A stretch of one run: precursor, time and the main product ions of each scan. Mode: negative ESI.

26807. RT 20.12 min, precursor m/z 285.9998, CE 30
59.0138 ... 100 / 104.0314 ... 15

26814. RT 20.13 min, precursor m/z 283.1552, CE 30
283.1989 ... 1 / 283.2645 ... 100 / 283.3473 ... 1

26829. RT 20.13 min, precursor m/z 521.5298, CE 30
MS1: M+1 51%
61.9881 ... 9 / 112.8491 ... 7 / 477.9844 ... 7 / 521.5316 ... 100

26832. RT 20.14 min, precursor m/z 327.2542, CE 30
50.0586 ... 31 / 53.9580 ... 28 / 55.9286 ... 25 / 59.0139 ... 57 / 87.0087 ... 31 / 327.2570 ... 100

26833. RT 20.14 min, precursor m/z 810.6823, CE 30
105.2446 ... 27 / 145.3312 ... 34 / 173.0648 ... 28 / 324.2547 ... 100

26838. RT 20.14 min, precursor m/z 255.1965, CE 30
255.1228 ... 1 / 255.1615 ... 1 / 255.1997 ... 5 / 255.2329 ... 100

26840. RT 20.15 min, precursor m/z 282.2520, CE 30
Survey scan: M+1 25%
60.4919 ... 6 / 94.8537 ... 6 / 96.3708 ... 6 / 193.7584 ... 6 / 208.0388 ... 5 / 282.2520 ... 100

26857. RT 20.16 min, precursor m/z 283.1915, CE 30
283.1558 ... 1 / 283.1986 ... 1 / 283.2644 ... 100 / 283.3273 ... 1 / 283.3470 ... 1

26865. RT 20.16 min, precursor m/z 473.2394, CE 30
59.0139 ... 100 / 64.0898 ... 19 / 147.1707 ... 18 / 202.0056 ... 21

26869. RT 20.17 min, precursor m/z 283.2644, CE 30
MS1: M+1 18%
283.1988 ... 1 / 283.2644 ... 100 / 283.3470 ... 1

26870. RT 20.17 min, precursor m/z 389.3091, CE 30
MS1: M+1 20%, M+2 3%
59.0139 ... 100 / 369.2847 ... 2

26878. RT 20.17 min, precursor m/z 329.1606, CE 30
57.0343 ... 42 / 59.0140 ... 100 / 73.0134 ... 36 / 143.0713 ... 80 / 259.9163 ... 35 / 329.1641 ... 85

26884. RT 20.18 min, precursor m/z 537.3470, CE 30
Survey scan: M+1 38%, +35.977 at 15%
59.0138 ... 100 / 104.0728 ... 19 / 477.3232 ... 49

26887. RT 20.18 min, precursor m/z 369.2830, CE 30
59.0139 ... 21 / 99.0089 ... 26 / 217.8821 ... 11 / 369.2823 ... 100

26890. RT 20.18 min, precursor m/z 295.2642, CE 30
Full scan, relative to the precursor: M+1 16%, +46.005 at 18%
50.2152 ... 21 / 62.1640 ... 21 / 84.4280 ... 23 / 105.2656 ... 21 / 130.5303 ... 20 / 186.9966 ... 25 / 256.6825 ... 21 / 295.2665 ... 100

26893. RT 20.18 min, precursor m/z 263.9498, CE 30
93.1580 ... 92 / 96.1997 ... 94 / 122.6166 ... 100 / 202.7184 ... 90

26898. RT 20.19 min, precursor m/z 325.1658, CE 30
50.9086 ... 55 / 59.0139 ... 69 / 325.1705 ... 100

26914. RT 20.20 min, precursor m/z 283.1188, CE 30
282.2531 ... 1 / 283.1985 ... 1 / 283.2644 ... 100

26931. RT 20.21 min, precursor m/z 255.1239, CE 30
173.0461 ... 100

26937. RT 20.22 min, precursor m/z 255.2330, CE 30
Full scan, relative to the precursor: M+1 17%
255.1621 ... 1 / 255.1998 ... 5 / 255.2329 ... 100 / 255.2870 ... 1 / 255.3035 ... 1

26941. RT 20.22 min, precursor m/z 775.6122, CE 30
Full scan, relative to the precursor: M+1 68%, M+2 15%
149.0203 ... 5 / 265.1717 ... 5 / 305.2495 ... 9 / 309.9472 ... 5 / 715.5922 ... 100 / 716.5988 ... 22 / 733.4151 ... 6

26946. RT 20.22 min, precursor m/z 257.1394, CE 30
71.0331 ... 34 / 87.0088 ... 43 / 192.1326 ... 37 / 257.1422 ... 100

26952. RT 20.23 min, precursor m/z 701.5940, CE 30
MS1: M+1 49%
78.0972 ... 12 / 89.8759 ... 14 / 641.5681 ... 100

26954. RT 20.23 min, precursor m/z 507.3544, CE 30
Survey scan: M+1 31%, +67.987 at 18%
59.0140 ... 100 / 61.9885 ... 27 / 62.9318 ... 26 / 437.4670 ... 28

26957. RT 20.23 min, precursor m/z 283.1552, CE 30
283.2644 ... 100

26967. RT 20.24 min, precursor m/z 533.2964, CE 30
69.9007 ... 100 / 78.9720 ... 92 / 141.1427 ... 84 / 344.3748 ... 97 / 499.4308 ... 85

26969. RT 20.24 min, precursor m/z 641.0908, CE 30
94.9970 ... 100 / 190.0331 ... 83 / 367.2768 ... 88 / 506.6776 ... 81 / 546.4254 ... 74

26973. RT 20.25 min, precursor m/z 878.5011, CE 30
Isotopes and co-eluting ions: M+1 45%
127.5969 ... 100 / 163.2698 ... 94 / 167.3487 ... 82 / 844.1902 ... 100

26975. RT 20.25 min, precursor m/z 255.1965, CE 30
255.1625 ... 1 / 255.1996 ... 5 / 255.2329 ... 100

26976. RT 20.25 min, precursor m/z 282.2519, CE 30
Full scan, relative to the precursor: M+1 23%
59.0138 ... 6 / 99.3004 ... 5 / 118.0968 ... 6 / 282.2521 ... 100

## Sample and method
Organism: Caenorhabditis elegans
MS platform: Thermo Orbitrap ID-X Tribrid
Study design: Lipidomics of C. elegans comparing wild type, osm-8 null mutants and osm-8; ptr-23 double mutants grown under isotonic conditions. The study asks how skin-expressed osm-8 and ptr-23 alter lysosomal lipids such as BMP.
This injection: genotype: osm-8(dr170) mutant; medium: NGM plates with OP50, 51 mM NaCl; time: day 1 adult; material: whole worms (day 1 adults); method: negative mode lipidomics, C18
Data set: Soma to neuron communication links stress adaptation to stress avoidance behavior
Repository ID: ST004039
